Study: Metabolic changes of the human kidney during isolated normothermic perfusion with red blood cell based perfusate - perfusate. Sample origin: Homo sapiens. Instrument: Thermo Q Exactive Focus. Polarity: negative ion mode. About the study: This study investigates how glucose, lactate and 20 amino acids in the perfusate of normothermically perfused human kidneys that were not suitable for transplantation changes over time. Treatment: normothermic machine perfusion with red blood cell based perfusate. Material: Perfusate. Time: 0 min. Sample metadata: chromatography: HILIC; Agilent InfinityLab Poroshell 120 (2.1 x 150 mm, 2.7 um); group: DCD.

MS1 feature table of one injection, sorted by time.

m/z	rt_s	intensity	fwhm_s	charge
241.012	122	1.2e5	4	-
266.187	122	1.1e5	13	-
72.943	122	1.1e5	3	-
269.212	122	9.3e4	4	-
183.139	122	7.6e4	3	-
97.965	122	6.0e4	16	-
197.038	122	4.8e4	7	-
233.918	122	4.4e4	13	-
158.956	122	1.0e5	36	-
152.035	122	9.8e4	5	-
299.258	122	8.9e4	4	-
439.969	122	6.3e4	12	-
191.858	122	4.6e4	3	-
435.238	122	9.5e4	4	-
214.021	122	7.0e4	23	-
180.842	122	5.7e4	2	-
116.010	122	5.7e4	19	-
413.191	123	5.3e4	3	-
295.227	123	4.9e4	2	-
217.144	123	4.7e4	2	-
197.973	123	4.6e4	1	-
144.970	123	4.5e4	2	-
95.025	123	4.2e4	3	-
319.151	123	4.0e4	1	-
187.051	123	7.1e4	5	-
311.222	123	4.2e4	5	-
189.139	123	1.4e5	19	-
305.198	123	1.2e5	4	-
329.152	123	9.8e4	4	-
136.899	123	8.9e4	5	-
141.867	123	8.6e4	4	-
277.201	123	8.3e4	3	-
163.896	123	7.2e4	5	-
268.801	123	6.9e4	16	-
127.001	123	6.3e4	10	-
285.206	123	4.9e4	3	-
447.347	123	4.5e4	6	-
356.169	123	4.1e4	5	-
169.123	124	2.7e5	5	-
189.113	124	1.9e5	5	-
352.056	124	1.8e5	3	-
271.228	124	1.6e5	5	1
153.868	124	1.5e5	7	-
432.151	124	1.0e5	11	-
167.836	124	9.1e4	6	-
155.866	124	9.0e4	3	-
201.113	124	7.5e4	13	-
575.466	124	6.5e4	3	-
167.108	124	5.9e4	5	-
244.155	124	5.8e4	2	-
319.151	124	5.3e4	4	-
440.229	124	4.8e4	3	-
248.973	124	2.4e5	36	-
433.086	124	1.4e5	7	-
211.095	124	1.4e5	3	-
161.108	124	1.2e5	5	-
169.834	124	1.2e5	14	-
144.157	124	1.1e5	5	-
125.097	124	1.1e5	3	-
193.108	124	9.5e4	4	-
213.149	124	9.1e4	6	-
136.877	124	8.1e4	6	-
243.196	124	8.1e4	5	-
210.842	124	7.9e4	20	-
164.091	124	7.7e4	7	-
329.922	124	7.6e4	11	-
215.138	124	7.5e4	5	-
135.093	124	7.4e4	51	-
416.184	124	7.2e4	3	-
191.107	124	6.0e4	6	-
276.931	124	5.7e4	9	-
241.084	124	5.7e4	4	-
211.134	124	5.5e4	6	-
270.797	124	5.1e4	11	-
241.181	124	4.8e4	5	-
243.179	124	4.2e4	11	-
110.044	124	4.1e4	3	-
221.104	124	1.7e5	46	-
294.181	124	1.3e5	3	-
435.084	124	1.1e5	7	-
96.986	124	9.3e4	18	-
235.120	124	6.0e4	14	-
196.910	124	5.0e4	3	-
142.208	124	4.1e4	3	-
85.029	124	3.7e4	9	-
332.915	125	1.3e5	11	-
144.364	125	9.1e4	5	-
185.045	125	8.3e4	5	-
329.232	125	5.6e4	4	-
393.139	125	4.4e4	5	-
577.482	125	4.2e4	5	-
194.093	125	6.2e4	6	-
354.138	125	5.9e4	6	-
71.013	125	4.9e4	4	-
118.004	125	4.6e4	358	-
333.131	125	4.0e4	6	-
231.802	125	7.4e4	13	-
171.831	125	7.1e4	15	-
449.081	125	3.6e4	6	-
143.156	126	2.0e5	2	-
143.144	126	1.8e5	2	-
595.493	126	1.5e5	6	1
219.175	126	9.4e4	82	-
403.176	126	1.4e5	7	-
230.801	126	1.1e5	13	-
138.875	126	1.0e5	6	-
196.903	126	1.0e5	16	-
236.799	126	9.9e4	13	-
233.799	126	6.4e4	15	-
294.080	126	5.2e4	4	-
140.872	126	5.2e4	8	-
285.087	126	4.0e4	5	-
132.923	126	3.9e4	2	-
221.081	126	2.1e5	6	-
192.911	126	1.2e5	35	-
234.802	126	1.2e5	12	-
161.108	126	8.7e4	6	-
246.117	126	8.1e4	5	-
173.118	126	7.9e4	25	-
155.866	126	7.5e4	9	-
232.801	126	6.6e4	13	-
215.165	126	6.2e4	13	-
187.051	126	5.9e4	6	-
228.963	126	5.3e4	12	-
238.801	126	5.1e4	12	-
539.431	126	4.4e4	5	-
137.072	126	4.3e4	19	-
235.800	126	4.0e4	12	-
238.796	126	3.8e4	9	-
445.332	126	3.8e4	6	-
266.803	126	3.7e4	11	-
259.820	126	3.5e4	3	-
256.994	127	3.8e4	5	-
185.118	127	1.7e5	23	-
130.095	127	6.2e4	7	-
74.033	127	3.4e4	127	-
123.902	127	1.3e5	18	-
593.478	127	7.4e4	7	-
234.975	127	4.6e4	13	-
167.836	128	6.4e4	8	-
156.998	128	5.3e4	37	-
228.803	128	7.3e4	14	-
101.061	129	2.6e5	13	-
316.889	129	1.2e5	31	-
125.900	129	4.4e4	10	-
181.087	129	5.2e4	8	-
142.020	130	9.6e4	38	-
162.934	132	4.6e4	16	-
237.916	132	9.3e4	49	-
196.854	132	4.6e4	33	-
136.863	133	1.5e5	76	-
239.092	133	8.6e4	14	-
192.077	133	3.4e4	38	-
176.859	133	1.4e5	93	-
180.856	133	6.0e4	92	-
204.942	134	4.2e4	31	-
182.861	134	1.2e5	94	-
161.109	134	6.8e4	6	-
428.192	134	4.0e4	11	-
280.785	134	3.4e4	15	-
451.233	134	6.5e4	11	-
143.155	135	4.0e4	3	-
427.189	135	1.7e5	12	-
429.185	136	5.4e4	9	1
206.973	138	3.4e4	12	-
183.934	139	4.2e4	26	-
204.976	139	7.6e4	13	-
229.020	140	5.7e4	15	-
113.097	141	1.4e5	27	-
162.934	143	3.7e4	25	-
277.086	144	4.1e4	25	-
161.108	147	7.6e4	26	-
232.801	149	4.2e4	9	-
187.002	152	1.3e5	19	-
189.000	153	5.1e4	14	-
343.025	153	5.0e4	25	-
184.858	154	4.6e4	94	-
161.107	156	5.7e4	12	-
232.801	156	4.1e4	13	-
278.152	157	7.3e4	20	-
113.061	160	8.9e4	27	-
136.898	160	5.5e4	4	-
168.030	162	4.2e4	11	-
197.076	163	1.3e5	32	-
249.063	163	4.1e4	14	-
232.801	163	3.8e4	2	-
196.082	164	3.9e4	18	-
161.108	166	6.6e4	11	-
232.801	166	3.6e4	4	-
181.857	169	4.3e4	92	-
177.860	171	2.0e5	94	-
179.856	171	5.6e4	91	-
178.859	175	2.0e5	95	-
151.061	175	9.2e4	24	-
230.990	175	5.3e4	19	-
180.859	176	3.0e5	95	-
171.004	176	7.3e4	57	-
355.116	177	1.4e5	32	-
216.961	177	4.2e4	21	-
281.036	180	2.1e5	24	-
